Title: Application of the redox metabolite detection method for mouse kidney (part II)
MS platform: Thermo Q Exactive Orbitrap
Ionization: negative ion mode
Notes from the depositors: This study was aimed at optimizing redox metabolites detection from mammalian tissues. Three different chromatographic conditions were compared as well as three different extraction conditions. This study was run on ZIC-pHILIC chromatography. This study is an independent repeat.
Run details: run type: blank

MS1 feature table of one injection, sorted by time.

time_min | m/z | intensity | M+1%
3.82 | 227.129 | 8.1e4 | -
3.82 | 506.240 | 6.0e4 | -
3.82 | 241.072 | 5.8e4 | -
3.82 | 216.096 | 5.8e4 | -
3.84 | 238.074 | 1.1e5 | -
3.84 | 112.999 | 9.2e4 | -
3.84 | 234.158 | 7.5e4 | -
3.84 | 187.108 | 7.1e4 | -
3.84 | 479.214 | 6.5e4 | -
3.86 | 155.108 | 2.1e5 | -
3.86 | 262.153 | 1.8e5 | -
3.86 | 223.134 | 1.4e5 | -
3.86 | 169.123 | 1.4e5 | -
3.86 | 141.092 | 1.3e5 | -
3.86 | 172.579 | 1.2e5 | -
3.86 | 241.119 | 1.2e5 | -
3.86 | 250.611 | 1.0e5 | -
3.86 | 133.066 | 8.2e4 | -
3.86 | 176.574 | 8.0e4 | -
3.86 | 405.170 | 7.5e4 | -
3.86 | 224.878 | 5.7e4 | -
3.89 | 229.072 | 2.1e5 | -
3.89 | 125.900 | 2.1e5 | -
3.89 | 214.072 | 1.6e5 | -
3.89 | 342.156 | 1.5e5 | -
3.89 | 127.897 | 1.3e5 | -
3.89 | 90.971 | 1.1e5 | -
3.89 | 328.140 | 1.1e5 | -
3.89 | 225.124 | 9.6e4 | -
3.89 | 241.108 | 8.5e4 | -
3.89 | 163.566 | 8.4e4 | -
3.89 | 284.114 | 8.4e4 | -
3.89 | 285.134 | 8.4e4 | -
3.89 | 225.149 | 8.0e4 | -
3.89 | 469.219 | 7.3e4 | -
3.89 | 464.196 | 6.6e4 | -
3.89 | 251.040 | 6.6e4 | -
3.89 | 239.129 | 6.4e4 | -
3.89 | 257.239 | 6.1e4 | -
3.89 | 240.144 | 5.9e4 | -
